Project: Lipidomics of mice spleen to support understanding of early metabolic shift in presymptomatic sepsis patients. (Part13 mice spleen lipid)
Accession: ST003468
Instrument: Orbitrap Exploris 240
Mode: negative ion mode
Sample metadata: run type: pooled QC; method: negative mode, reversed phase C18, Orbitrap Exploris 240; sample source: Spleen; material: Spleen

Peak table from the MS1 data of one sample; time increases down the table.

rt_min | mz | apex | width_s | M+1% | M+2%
10.05 | 1088.124 | 2.9e5 | 8 | 60 | -
10.07 | 1082.119 | 1.2e6 | 9 | 101 | 89
10.07 | 1046.200 | 8.9e5 | 10 | 90 | 79
10.07 | 748.528 | 7.2e5 | 11 | 48 | -
10.07 | 1006.119 | 3.8e5 | 8 | - | -
10.08 | 745.138 | 1.6e6 | 12 | 49 | 21
10.08 | 1074.093 | 1.3e6 | 16 | 78 | -
10.08 | 1053.168 | 1.2e6 | 14 | 86 | 83
10.08 | 977.176 | 3.2e5 | 9 | 87 | 77
10.10 | 1057.166 | 3.6e5 | 14 | - | -
10.10 | 943.185 | 3.4e5 | 13 | - | -
10.11 | 743.139 | 2.5e6 | 13 | 73 | -
10.11 | 983.205 | 2.2e6 | 15 | 94 | -
10.11 | 944.186 | 3.5e5 | 10 | - | -
10.12 | 595.101 | 1.9e6 | 9 | 54 | 38
10.12 | 1072.095 | 1.2e6 | 16 | 95 | -
10.13 | 1090.059 | 4.5e5 | 12 | - | -
10.13 | 945.183 | 4.3e5 | 12 | 69 | -
10.13 | 727.108 | 3.7e5 | 11 | - | -
10.13 | 1129.036 | 3.3e5 | 12 | - | -
10.14 | 1030.188 | 1.0e6 | 6 | 59 | 40
10.15 | 817.157 | 9.0e5 | 9 | 73 | 64
10.15 | 1076.092 | 7.2e5 | 14 | 46 | 30
10.15 | 1036.118 | 7.1e5 | 10 | - | -
10.15 | 1092.059 | 7.0e5 | 11 | 86 | 77
10.15 | 724.528 | 3.8e5 | 10 | 47 | -
10.15 | 908.208 | 3.3e5 | 9 | - | -
10.15 | 1057.087 | 2.9e5 | 9 | 57 | 44
10.16 | 1003.170 | 1.3e6 | 9 | 71 | 58
10.16 | 1102.087 | 1.0e6 | 10 | 74 | 45
10.16 | 1037.119 | 9.3e5 | 10 | 91 | 67
10.16 | 1079.189 | 8.9e5 | 9 | 75 | 88
10.16 | 1138.064 | 8.5e5 | 12 | 75 | 57
10.16 | 1127.167 | 8.3e5 | 9 | - | -
10.16 | 1101.090 | 8.3e5 | 11 | - | -
10.16 | 1011.202 | 8.1e5 | 9 | 97 | 91
10.16 | 898.578 | 8.0e5 | 11 | - | -
10.16 | 1129.168 | 6.3e5 | 10 | 66 | -
10.16 | 1091.062 | 5.2e5 | 12 | - | -
10.16 | 1128.035 | 3.6e5 | 13 | - | -
10.16 | 1130.032 | 2.8e5 | 10 | 70 | 42
10.16 | 1028.536 | 2.7e5 | 12 | 52 | -
10.18 | 1001.172 | 1.0e6 | 10 | 94 | -
10.18 | 921.150 | 5.6e5 | 8 | 87 | 82
10.18 | 1136.065 | 5.1e5 | 12 | 109 | -
10.18 | 1095.056 | 3.2e5 | 13 | 75 | 37
10.19 | 960.549 | 3.9e5 | 12 | 66 | 23
10.20 | 1100.089 | 9.0e5 | 11 | - | -
10.20 | 1128.168 | 7.0e5 | 10 | - | -
10.20 | 899.581 | 4.2e5 | 12 | 26 | -
10.20 | 299.002 | 2.9e5 | 44 | - | -
10.20 | 801.127 | 2.7e5 | 12 | 70 | -
10.20 | 1141.064 | 2.6e5 | 12 | - | -
10.20 | 820.562 | 2.6e5 | 10 | - | -
10.21 | 717.527 | 8.9e5 | 15 | 24 | -
10.21 | 857.610 | 3.6e5 | 21 | - | -
10.24 | 716.523 | 1.7e6 | 17 | - | -
10.25 | 1065.135 | 3.7e5 | 12 | 40 | -
10.26 | 935.112 | 7.0e5 | 12 | - | -
10.26 | 1190.135 | 4.2e5 | 8 | 55 | -
10.27 | 953.122 | 1.8e6 | 16 | 88 | 81
10.27 | 1139.154 | 6.2e5 | 9 | 101 | 89
10.27 | 1208.059 | 5.6e5 | 8 | 70 | 51
10.27 | 1206.061 | 5.0e5 | 8 | 87 | -
10.28 | 1088.159 | 8.9e5 | 6 | 79 | 78
10.28 | 856.606 | 6.9e5 | 20 | - | -
10.28 | 1061.138 | 5.3e5 | 8 | 95 | -
10.29 | 1030.157 | 2.6e6 | 12 | 41 | 19
10.29 | 1198.030 | 8.4e5 | 7 | 83 | 69
10.29 | 1187.135 | 6.9e5 | 9 | 96 | 89
10.29 | 1063.137 | 6.4e5 | 10 | 74 | -
10.29 | 1196.031 | 5.6e5 | 7 | 111 | -
10.29 | 1113.138 | 3.0e5 | 8 | - | -
10.31 | 1153.030 | 3.8e5 | 8 | 75 | 59
10.33 | 936.112 | 1.1e6 | 10 | 86 | 74
10.33 | 928.080 | 8.2e5 | 4 | 59 | 46
10.33 | 918.052 | 3.0e5 | 3 | 64 | 49
10.34 | 917.186 | 1.3e6 | 5 | 73 | 62
10.34 | 1006.122 | 6.2e5 | 5 | 95 | 82
10.34 | 926.081 | 6.1e5 | 5 | 79 | -
10.34 | 977.168 | 5.6e5 | 6 | 92 | 68
10.34 | 996.084 | 5.5e5 | 11 | 87 | 108
10.34 | 242.943 | 4.0e5 | 40 | - | -
10.35 | 903.152 | 3.8e5 | 5 | 71 | 64
10.36 | 1144.080 | 2.6e5 | 8 | - | -
10.37 | 736.529 | 6.5e5 | 10 | 49 | -
10.38 | 945.182 | 5.2e5 | 6 | 56 | -
10.38 | 943.184 | 4.5e5 | 8 | 89 | -
10.38 | 971.201 | 3.8e5 | 5 | - | -
10.38 | 1111.105 | 3.7e5 | 8 | - | -
10.39 | 1013.090 | 3.2e5 | 6 | - | -
10.39 | 1143.080 | 2.7e5 | 6 | - | -
10.40 | 1127.172 | 7.3e5 | 5 | - | -
10.40 | 987.204 | 5.4e5 | 8 | - | -
10.41 | 462.116 | 1.3e6 | 8 | - | -
10.41 | 1125.172 | 1.2e6 | 6 | - | -
10.41 | 789.144 | 8.7e5 | 10 | 67 | -
10.41 | 995.078 | 5.9e5 | 7 | - | -
10.41 | 1073.159 | 4.7e5 | 10 | - | -
10.41 | 806.104 | 3.3e5 | 10 | - | -
10.41 | 1139.230 | 2.6e5 | 5 | - | -
10.42 | 1012.202 | 1.3e6 | 9 | 92 | -
10.42 | 463.114 | 7.5e5 | 10 | - | -
10.42 | 1071.152 | 5.6e5 | 19 | - | -
10.42 | 673.097 | 4.1e5 | 8 | - | -
10.42 | 440.889 | 3.8e5 | 14 | - | -
10.42 | 1014.090 | 3.0e5 | 6 | 102 | -
10.44 | 507.121 | 1.3e6 | 9 | 39 | 27
10.44 | 876.145 | 1.3e6 | 9 | - | -
10.44 | 889.197 | 1.1e6 | 8 | - | -
10.44 | 1131.130 | 4.5e5 | 16 | - | -
10.44 | 1141.228 | 4.4e5 | 2 | - | -
10.45 | 1123.136 | 1.1e6 | 11 | - | -
10.45 | 890.197 | 1.0e6 | 8 | - | -
10.45 | 1138.246 | 6.5e5 | 14 | - | -
10.45 | 762.564 | 4.0e5 | 7 | - | -
10.46 | 891.195 | 1.1e6 | 8 | 55 | -
10.46 | 803.196 | 1.0e6 | 12 | - | -
10.46 | 225.032 | 6.9e5 | 8 | - | -
10.46 | 1072.160 | 6.0e5 | 6 | - | -
10.46 | 791.143 | 5.5e5 | 14 | 47 | -
10.46 | 1080.177 | 5.5e5 | 21 | - | -
10.46 | 1168.119 | 4.1e5 | 18 | - | -
10.46 | 1070.144 | 4.1e5 | 19 | - | -
10.47 | 1061.230 | 8.4e5 | 10 | 85 | -
10.47 | 730.178 | 5.5e5 | 16 | - | -
10.47 | 1145.199 | 5.3e5 | 8 | - | -
10.47 | 1141.136 | 4.3e5 | 12 | - | -
10.47 | 1132.130 | 3.7e5 | 14 | - | -
10.47 | 288.937 | 3.7e5 | 23 | - | -
10.48 | 835.529 | 1.1e6 | 12 | - | -
10.48 | 1153.131 | 7.7e5 | 7 | - | -
10.48 | 1140.239 | 5.8e5 | 10 | - | -
10.48 | 1151.131 | 5.7e5 | 12 | - | -
10.48 | 1145.089 | 4.9e5 | 7 | - | -
10.48 | 1164.122 | 4.9e5 | 20 | - | -
10.48 | 1086.247 | 4.0e5 | 12 | - | -
10.48 | 655.158 | 3.7e5 | 7 | - | -
10.48 | 257.067 | 3.5e5 | 10 | - | -
10.48 | 1057.244 | 3.2e5 | 9 | - | -
10.48 | 1147.093 | 2.9e5 | 8 | - | -
10.49 | 1026.367 | 2.0e6 | 5 | 92 | -
10.49 | 298.047 | 1.7e6 | 10 | - | -
10.49 | 299.043 | 1.6e6 | 8 | - | -
10.49 | 1127.135 | 1.0e6 | 8 | 82 | -
10.49 | 1050.252 | 1.0e6 | 12 | - | -
10.49 | 1026.439 | 8.9e5 | 6 | - | -
10.49 | 317.072 | 6.1e5 | 11 | - | -
10.49 | 951.232 | 5.7e5 | 22 | - | -
10.49 | 256.318 | 5.7e5 | 10 | - | -
10.49 | 256.817 | 5.0e5 | 11 | - | -
10.49 | 256.809 | 3.8e5 | 12 | - | -
10.49 | 915.469 | 3.6e5 | 11 | 68 | -
10.49 | 850.501 | 2.7e5 | 8 | - | -
10.50 | 203.087 | 2.0e6 | 11 | - | -
10.50 | 203.074 | 9.2e5 | 11 | - | -
10.50 | 1122.138 | 8.6e5 | 10 | - | -
10.50 | 1043.176 | 8.0e5 | 12 | 67 | -
10.50 | 671.099 | 6.9e5 | 11 | 47 | -
10.50 | 256.568 | 6.1e5 | 9 | - | -
10.50 | 226.025 | 5.6e5 | 9 | - | -
10.50 | 805.195 | 5.4e5 | 14 | - | -
10.50 | 201.071 | 4.7e5 | 11 | - | -
10.50 | 1030.140 | 4.3e5 | 6 | 90 | -
10.50 | 256.559 | 3.9e5 | 12 | 53 | -
10.50 | 1237.144 | 3.3e5 | 14 | - | -
10.50 | 371.066 | 2.7e5 | 6 | - | -
10.51 | 834.526 | 2.8e6 | 10 | - | -
10.51 | 1026.109 | 2.1e6 | 9 | 85 | 47
10.51 | 1125.142 | 1.3e6 | 5 | - | -
10.51 | 729.177 | 1.1e6 | 14 | - | -
10.51 | 964.483 | 7.6e5 | 12 | - | -
10.51 | 1069.144 | 7.4e5 | 8 | - | -
10.51 | 1121.136 | 6.3e5 | 14 | - | -
10.51 | 1081.171 | 6.1e5 | 10 | 103 | 90
10.51 | 1101.212 | 5.4e5 | 25 | - | -
10.51 | 1032.471 | 5.2e5 | 3 | - | -
10.51 | 1150.132 | 5.1e5 | 9 | - | -
10.51 | 1165.123 | 4.8e5 | 24 | - | -
10.51 | 953.231 | 4.5e5 | 21 | - | -
10.51 | 877.215 | 4.0e5 | 12 | - | -
10.52 | 1026.146 | 1.8e6 | 9 | - | -
10.52 | 1059.232 | 9.6e5 | 9 | 78 | -
10.52 | 1139.240 | 7.1e5 | 12 | - | -
10.52 | 1154.132 | 7.0e5 | 9 | 110 | 74
10.52 | 1152.131 | 6.2e5 | 14 | - | -
10.52 | 743.543 | 5.8e5 | 13 | - | -
10.52 | 1174.150 | 3.4e5 | 12 | - | -
10.52 | 391.091 | 3.3e5 | 6 | - | -
10.52 | 1235.147 | 2.8e5 | 7 | - | -
10.53 | 896.496 | 1.3e6 | 12 | 55 | 28
10.53 | 804.197 | 7.8e5 | 11 | - | -
10.53 | 1079.175 | 6.2e5 | 23 | - | -
10.53 | 731.176 | 4.9e5 | 15 | - | -
10.53 | 1087.249 | 4.8e5 | 10 | 88 | -
10.53 | 836.532 | 4.8e5 | 10 | - | -
10.53 | 1146.198 | 4.4e5 | 17 | 109 | -
10.53 | 297.036 | 3.4e5 | 9 | - | -
10.54 | 1056.245 | 6.7e5 | 12 | - | -
10.54 | 1166.121 | 5.6e5 | 26 | 86 | -
10.54 | 902.513 | 5.6e5 | 12 | - | -
10.55 | 387.113 | 3.0e5 | 5 | - | -
10.55 | 879.214 | 2.8e5 | 14 | - | -
10.56 | 951.143 | 7.6e5 | 12 | - | -
10.56 | 1137.247 | 7.1e5 | 12 | - | -
10.56 | 952.234 | 5.2e5 | 23 | - | -
10.56 | 864.505 | 4.5e5 | 8 | - | -
10.58 | 952.144 | 8.9e5 | 12 | - | -
10.59 | 1026.367 | 7.7e5 | 5 | - | -
10.59 | 878.215 | 3.6e5 | 7 | - | -
10.59 | 505.051 | 3.0e5 | 8 | - | -
10.60 | 742.539 | 1.3e6 | 14 | - | -
10.60 | 1073.161 | 3.7e5 | 7 | - | -
10.60 | 1026.438 | 3.5e5 | 5 | - | -
10.60 | 954.231 | 2.7e5 | 15 | - | -
10.60 | 1057.242 | 2.7e5 | 3 | 96 | -
10.60 | 1138.136 | 2.7e5 | 4 | - | -
10.60 | 1141.229 | 2.6e5 | 6 | - | -
10.60 | 1090.125 | 2.6e5 | 7 | - | -
10.61 | 1124.170 | 1.5e6 | 25 | 93 | 86
10.61 | 801.126 | 6.4e5 | 8 | 63 | -
10.61 | 1175.171 | 3.7e5 | 15 | 102 | -
10.62 | 792.553 | 2.3e6 | 11 | 58 | 16
10.62 | 641.107 | 1.8e6 | 8 | 47 | 39
10.62 | 1028.170 | 1.8e6 | 10 | - | -
10.62 | 891.177 | 5.9e5 | 8 | 78 | -
10.62 | 957.119 | 3.0e5 | 9 | - | -
10.62 | 1130.116 | 2.7e5 | 7 | - | -
10.63 | 1099.214 | 2.7e6 | 27 | 46 | -
10.63 | 1120.135 | 5.7e5 | 34 | - | -
10.63 | 1177.172 | 4.7e5 | 12 | - | -
10.63 | 981.226 | 2.8e5 | 7 | 99 | -
10.65 | 943.184 | 3.4e5 | 7 | 76 | 85
10.66 | 1178.174 | 3.1e5 | 14 | - | -
10.66 | 949.163 | 2.6e5 | 9 | 89 | -
10.67 | 1011.201 | 2.2e6 | 10 | 89 | 84
10.67 | 1142.081 | 3.9e5 | 23 | - | -
10.68 | 1104.111 | 2.5e6 | 35 | 97 | -
10.68 | 1108.108 | 2.4e6 | 35 | 58 | 34
10.68 | 875.145 | 2.0e6 | 11 | 81 | 78
10.68 | 803.104 | 1.5e6 | 11 | 75 | 63
10.68 | 1127.175 | 8.9e5 | 16 | 71 | -
10.68 | 1005.162 | 2.6e5 | 12 | - | -
10.71 | 1148.094 | 2.6e5 | 11 | 66 | -
10.71 | 1001.171 | 2.6e5 | 10 | 95 | -
10.72 | 1107.110 | 2.7e6 | 37 | - | -
10.72 | 1003.168 | 3.2e5 | 10 | 77 | -
10.73 | 1144.082 | 3.4e5 | 20 | - | -
10.74 | 1129.177 | 3.9e5 | 12 | - | -
10.74 | 1146.090 | 3.7e5 | 30 | 81 | -
10.76 | 1143.082 | 2.9e5 | 20 | - | -
10.78 | 1138.063 | 3.0e5 | 10 | 72 | -
10.87 | 986.049 | 2.9e5 | 10 | - | -
10.90 | 764.581 | 1.9e6 | 14 | 47 | 14
10.90 | 745.138 | 9.9e5 | 12 | 51 | 23
10.90 | 891.176 | 7.0e5 | 11 | 88 | -
10.90 | 988.047 | 3.4e5 | 11 | 70 | -
10.90 | 996.078 | 3.1e5 | 10 | 81 | 96
10.92 | 977.153 | 5.7e5 | 9 | 89 | 76
10.92 | 801.126 | 5.1e5 | 13 | 73 | -
10.95 | 810.527 | 3.6e5 | 11 | 62 | -
10.95 | 872.497 | 3.0e5 | 9 | 35 | -
10.96 | 1131.132 | 9.1e5 | 13 | 108 | 107
10.96 | 856.607 | 6.8e5 | 12 | - | -
10.96 | 803.122 | 3.3e5 | 9 | - | -
10.97 | 954.122 | 1.6e6 | 14 | 95 | 54
10.97 | 1199.120 | 2.7e5 | 10 | 105 | 108
10.98 | 256.955 | 4.9e5 | 114 | - | -
10.99 | 210.950 | 5.6e5 | 110 | - | -
11.00 | 1071.167 | 2.8e6 | 11 | 94 | 96
11.00 | 953.122 | 1.9e6 | 14 | - | -
11.00 | 857.610 | 3.7e5 | 12 | - | -
11.01 | 221.025 | 3.4e5 | 102 | - | -
11.01 | 880.501 | 2.7e5 | 11 | 52 | -
11.03 | 1063.136 | 5.7e5 | 26 | 78 | 48
11.03 | 1076.164 | 4.8e5 | 11 | 45 | 20
11.03 | 493.242 | 2.7e5 | 104 | - | -
11.03 | 1162.054 | 2.7e5 | 15 | 86 | 56
11.03 | 299.002 | 2.6e5 | 103 | - | -
11.04 | 206.973 | 2.2e6 | 104 | - | -
11.04 | 1089.160 | 6.3e5 | 26 | 95 | 60
11.04 | 842.529 | 2.7e5 | 11 | 53 | -
11.06 | 1061.138 | 4.6e5 | 26 | 102 | -
11.07 | 1139.154 | 8.6e5 | 26 | 101 | -
11.07 | 818.531 | 4.4e5 | 11 | - | -
11.08 | 1088.159 | 6.7e5 | 27 | - | -
11.11 | 1113.140 | 2.9e5 | 24 | - | -
11.11 | 858.581 | 2.8e5 | 13 | - | -
11.13 | 983.205 | 7.3e5 | 11 | 92 | 85
11.14 | 790.596 | 2.8e6 | 15 | 50 | 14
11.14 | 936.112 | 3.4e5 | 24 | - | -
11.14 | 937.111 | 3.4e5 | 25 | 68 | 50
11.14 | 935.112 | 3.3e5 | 26 | - | -
11.14 | 1206.061 | 3.0e5 | 23 | 96 | -
11.15 | 1189.135 | 5.7e5 | 23 | - | -
11.15 | 1187.135 | 5.6e5 | 25 | - | -
11.16 | 1208.059 | 3.7e5 | 22 | 77 | 58
11.19 | 1188.136 | 5.7e5 | 23 | - | -
11.19 | 1190.136 | 3.5e5 | 23 | 55 | -
11.20 | 1198.030 | 6.1e5 | 12 | 81 | 70
11.21 | 1196.031 | 4.4e5 | 14 | 103 | -
11.35 | 1071.169 | 1.8e6 | 12 | 99 | 93
11.35 | 776.558 | 7.7e5 | 27 | 54 | -
11.40 | 988.046 | 2.4e6 | 12 | 61 | 55
11.40 | 992.043 | 3.5e5 | 12 | - | -
11.40 | 979.018 | 3.5e5 | 11 | - | -
11.41 | 986.048 | 1.8e6 | 12 | 76 | -
11.41 | 1006.105 | 4.5e5 | 12 | 81 | 66
11.41 | 1010.130 | 3.7e5 | 12 | 89 | 99
11.41 | 976.018 | 3.1e5 | 11 | - | -
11.41 | 440.889 | 2.6e5 | 127 | - | -
11.42 | 977.153 | 2.4e6 | 12 | 81 | 74
11.42 | 996.077 | 1.4e6 | 12 | 83 | 101
11.42 | 861.184 | 8.9e5 | 10 | 78 | 61
11.42 | 789.144 | 3.3e5 | 10 | 76 | 63
11.43 | 980.152 | 9.7e5 | 12 | 51 | 21
11.43 | 1080.142 | 3.0e5 | 12 | 90 | -
11.43 | 1072.105 | 2.7e5 | 16 | 66 | -
11.44 | 815.178 | 7.0e5 | 10 | 75 | 64
11.44 | 991.044 | 6.9e5 | 11 | - | -
11.44 | 978.018 | 4.9e5 | 11 | - | -
11.44 | 980.016 | 3.5e5 | 12 | - | -
11.45 | 949.159 | 5.7e5 | 13 | 86 | 83
11.47 | 952.157 | 2.7e5 | 14 | - | -
11.55 | 752.559 | 5.4e5 | 13 | 49 | -
11.56 | 840.612 | 4.0e5 | 15 | 54 | -
11.67 | 1152.026 | 3.0e5 | 11 | - | -
11.68 | 1139.154 | 4.4e5 | 28 | 92 | -
11.69 | 1063.137 | 3.2e5 | 27 | 78 | 54
11.70 | 1131.130 | 2.7e5 | 20 | - | -
11.71 | 1061.139 | 2.7e5 | 27 | 94 | -
11.74 | 1132.134 | 3.1e5 | 22 | 91 | 63
11.75 | 700.528 | 1.1e6 | 14 | 44 | -
11.76 | 792.554 | 6.1e5 | 12 | 54 | 17
11.79 | 778.575 | 2.9e5 | 15 | - | -
11.79 | 205.840 | 2.9e5 | 80 | - | -
11.80 | 768.554 | 9.9e5 | 12 | 53 | 15
11.81 | 1028.160 | 2.3e6 | 20 | 58 | 26
11.82 | 219.845 | 5.1e5 | 102 | - | -
11.82 | 1187.136 | 3.5e5 | 16 | 94 | 92
11.82 | 1196.031 | 3.0e5 | 13 | 103 | -
11.83 | 1198.029 | 4.8e5 | 11 | 76 | 68
11.83 | 207.837 | 3.0e5 | 94 | - | -
11.87 | 221.842 | 3.5e5 | 101 | - | -
11.89 | 1233.191 | 3.8e5 | 12 | - | -
11.90 | 1071.168 | 5.1e5 | 22 | 87 | 86
11.92 | 1116.213 | 7.6e5 | 11 | 103 | 70
11.92 | 1161.219 | 3.7e5 | 11 | 115 | -
11.92 | 1179.203 | 2.8e5 | 11 | 94 | 63
11.92 | 1148.106 | 2.7e5 | 36 | - | -
11.92 | 1234.187 | 2.6e5 | 10 | - | -
11.93 | 1229.204 | 5.4e5 | 11 | 101 | -
11.93 | 1141.153 | 4.2e5 | 26 | 66 | 49
11.93 | 882.622 | 3.8e5 | 15 | 66 | 23
11.93 | 1153.188 | 3.2e5 | 12 | 80 | 62
11.93 | 1089.161 | 3.2e5 | 25 | 97 | 61
11.95 | 818.531 | 6.1e5 | 12 | - | -
11.95 | 880.501 | 3.8e5 | 13 | - | -
11.96 | 1115.213 | 6.4e5 | 12 | - | -
11.97 | 1060.223 | 4.8e5 | 12 | - | -
11.97 | 1171.217 | 3.7e5 | 15 | 92 | 90
11.97 | 1088.159 | 3.4e5 | 27 | - | -
11.97 | 1093.202 | 2.7e5 | 14 | - | -
11.98 | 948.489 | 2.6e5 | 11 | - | -
11.99 | 1057.224 | 8.4e5 | 12 | 90 | -
11.99 | 1094.200 | 3.3e5 | 12 | - | -
11.99 | 819.535 | 3.3e5 | 12 | 31 | -
11.99 | 879.127 | 3.0e5 | 17 | 54 | 28
11.99 | 817.157 | 2.9e5 | 13 | - | -
12.00 | 1061.222 | 2.8e5 | 12 | 56 | 24
12.05 | 803.628 | 9.0e5 | 13 | 47 | 14
12.09 | 1079.188 | 1.8e6 | 12 | 98 | 94
12.09 | 1017.197 | 5.7e5 | 11 | - | -
12.09 | 803.104 | 4.7e5 | 12 | - | -
12.10 | 965.195 | 2.6e6 | 13 | 95 | 92
12.10 | 893.155 | 2.0e6 | 11 | 79 | 76
12.10 | 1028.183 | 1.7e6 | 8 | 98 | 101
12.10 | 1001.172 | 1.5e6 | 11 | 82 | 109
12.10 | 776.559 | 1.1e6 | 12 | 53 | -
12.10 | 1130.169 | 7.6e5 | 12 | 58 | 28
12.10 | 1137.066 | 6.8e5 | 12 | - | -
12.10 | 1110.122 | 5.4e5 | 14 | 89 | 84
12.10 | 804.106 | 4.1e5 | 11 | 76 | 39
12.10 | 1099.167 | 4.0e5 | 8 | - | -
12.10 | 1129.042 | 2.8e5 | 12 | 109 | -
12.11 | 1127.169 | 1.5e6 | 12 | 94 | 88
12.11 | 1102.088 | 1.4e6 | 12 | 71 | 48
12.11 | 875.145 | 8.2e5 | 11 | 79 | 69
12.12 | 1138.064 | 9.8e5 | 13 | 84 | 67
12.12 | 1091.062 | 5.8e5 | 12 | - | -
12.12 | 1090.060 | 5.2e5 | 11 | - | -
12.12 | 1100.177 | 5.0e5 | 12 | 93 | 65
12.13 | 1100.089 | 1.2e6 | 12 | 94 | -
12.13 | 1092.059 | 9.6e5 | 11 | 76 | 62
12.13 | 1136.066 | 7.7e5 | 12 | - | -
12.13 | 970.184 | 3.8e5 | 19 | - | -
12.13 | 1070.111 | 2.6e5 | 14 | 80 | 101
12.14 | 953.121 | 6.9e5 | 17 | - | -
12.14 | 955.121 | 5.5e5 | 18 | 60 | 30
12.14 | 1128.041 | 3.7e5 | 12 | - | -
